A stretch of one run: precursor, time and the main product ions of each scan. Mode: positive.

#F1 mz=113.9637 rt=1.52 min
90.948 999
108.958 225
113.964 404

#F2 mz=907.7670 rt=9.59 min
81.070 116
95.085 119
97.101 41
109.101 64
207.887 50
208.968 45
217.936 39
499.985 50
603.534 60
625.514 73
751.338 63
755.517 50
907.770 999

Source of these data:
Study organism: Homo sapiens
MS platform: Q Exactive
Extract: ethanol
Material: surface swab
Setting: house
Title: Homechem LCMS data
